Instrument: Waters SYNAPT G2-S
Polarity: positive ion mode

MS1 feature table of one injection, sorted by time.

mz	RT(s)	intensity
219.922	178	1.1e2
281.088	178	8.8e1
209.971	179	1.9e2
114.965	179	1.7e2
217.849	179	1.1e2
88.977	179	9.7e1
100.928	180	3.6e2
151.916	180	1.8e2
219.928	180	1.4e2
125.958	180	1.2e2
207.976	180	1.1e2
140.954	180	2.4e2
70.939	180	1.5e2
120.006	180	1.4e2
155.967	180	9.0e1
102.009	181	4.7e2
100.953	181	3.4e2
175.911	181	1.7e2
114.955	181	1.4e2
157.953	181	9.0e1
92.963	181	1.3e2
165.905	181	1.3e2
103.951	181	1.2e2
199.171	181	1.1e2
113.935	181	1.0e2
143.952	182	1.0e2
184.876	183	2.6e2
229.132	183	1.1e2
275.876	183	1.8e2
262.848	183	1.5e2
185.914	183	1.3e2
218.919	184	2.7e2
142.955	184	1.9e2
428.015	184	1.4e2
208.935	185	3.8e2
171.141	185	2.7e2
130.002	185	2.1e2
145.028	185	1.1e2
173.071	185	3.7e2
134.937	185	3.2e2
149.017	185	2.7e2
114.960	185	2.1e2
176.977	185	1.8e2
194.108	186	3.4e2
217.852	187	1.8e2
150.908	187	1.8e2
191.908	187	1.6e2
104.004	187	3.9e2
141.927	187	2.1e2
193.898	187	1.3e2
116.970	190	2.4e2
111.965	190	2.3e2
219.926	190	2.3e2
301.061	190	2.1e2
236.929	190	1.6e2
187.118	190	1.2e2
192.930	190	1.2e2
173.923	190	1.1e2
158.967	190	1.7e2
136.915	190	1.3e2
323.816	190	1.3e2
179.981	190	1.0e2
176.977	191	2.2e2
302.810	191	1.6e2
189.915	191	1.2e2
137.983	191	4.0e2
113.937	191	2.2e2
178.901	191	1.6e2
92.963	191	1.5e2
185.916	192	1.1e2
191.136	192	8.2e1
171.142	192	3.5e2
263.853	192	1.2e2
110.003	192	8.0e1
89.068	193	1.2e2
218.857	193	1.2e2
295.820	193	9.6e1
236.927	194	2.5e2
181.978	194	1.5e2
155.967	194	1.3e2
162.930	195	1.9e2
179.984	195	9.3e1
166.952	196	2.0e2
121.967	196	1.5e2
169.899	196	1.5e2
275.875	196	1.5e2
110.956	196	1.2e2
130.002	196	1.1e2
183.104	196	2.1e2
114.979	196	1.3e2
125.959	196	8.7e1
296.833	196	8.3e1
102.008	197	3.3e2
133.921	197	1.4e2
98.980	197	1.2e2
201.858	197	1.2e2
125.981	197	1.7e2
101.960	197	1.6e2
171.144	197	1.3e2
137.959	198	3.3e2
230.880	198	4.8e2
100.928	198	2.2e2
154.960	198	1.5e2
131.077	198	1.5e2
428.016	198	1.4e2
191.909	198	1.3e2
217.095	198	1.2e2
199.171	198	1.0e2
429.216	198	9.9e1
319.937	198	4.5e1
100.953	199	3.0e2
214.906	199	2.5e2
193.898	199	2.0e2
209.973	199	1.8e2
307.848	199	9.8e1
131.924	199	2.5e2
179.058	199	8.6e1
223.897	199	2.0e2
301.062	199	2.0e2
93.971	199	1.3e2
280.860	199	1.3e2
151.915	200	2.0e2
71.926	200	1.3e2
144.977	200	6.7e1
210.923	202	1.4e2
193.909	202	1.1e2
162.931	202	9.7e1
177.118	203	1.4e2
201.878	203	1.6e2
143.953	203	1.5e2
97.956	203	1.2e2
140.087	204	6.9e1
114.968	204	2.6e2
270.875	204	1.6e2
218.857	204	1.4e2
295.824	204	1.2e2
136.070	204	1.1e2
110.004	204	7.3e1
132.988	204	7.2e1
188.931	204	6.5e1
262.841	204	5.8e1
141.929	205	1.6e2
247.881	205	1.4e2
177.940	205	1.4e2
116.925	205	7.0e1
100.928	206	2.5e2
213.880	206	2.3e2
175.911	206	1.6e2
121.966	206	1.4e2
181.976	206	1.3e2
197.121	206	1.1e2
179.054	206	9.9e1
165.903	206	9.9e1
176.976	206	2.0e2
296.892	206	1.5e2
194.945	206	1.3e2
70.939	206	9.8e1
173.071	207	3.9e2
102.009	207	3.6e2
179.983	207	1.5e2
71.927	207	1.2e2
195.920	207	6.3e1
136.056	207	2.2e2
258.874	207	2.1e2
80.942	207	1.5e2
179.981	207	9.9e1
347.801	207	9.8e1
95.970	208	3.5e2
161.089	208	1.6e2
200.137	208	1.3e2
157.955	208	8.8e1
138.966	209	2.2e2
98.969	209	1.8e2
124.950	209	9.0e1
301.061	210	2.3e2
209.971	210	1.9e2
93.970	210	1.3e2
96.968	210	9.3e1
140.062	210	1.3e2
185.915	210	1.3e2
279.852	210	1.2e2
139.974	210	7.2e1
216.933	210	6.1e1
166.950	210	2.1e2
98.980	210	1.2e2
193.909	210	1.1e2
78.981	211	2.0e2
92.963	211	1.2e2
186.914	211	1.0e2
159.960	211	7.4e1
171.141	211	2.3e2
428.019	211	2.1e2
191.911	211	1.6e2
187.118	211	1.4e2
197.119	211	1.2e2
162.928	211	9.6e1
219.889	211	7.0e1
138.958	212	3.1e2
161.005	212	2.4e2
121.967	212	1.9e2
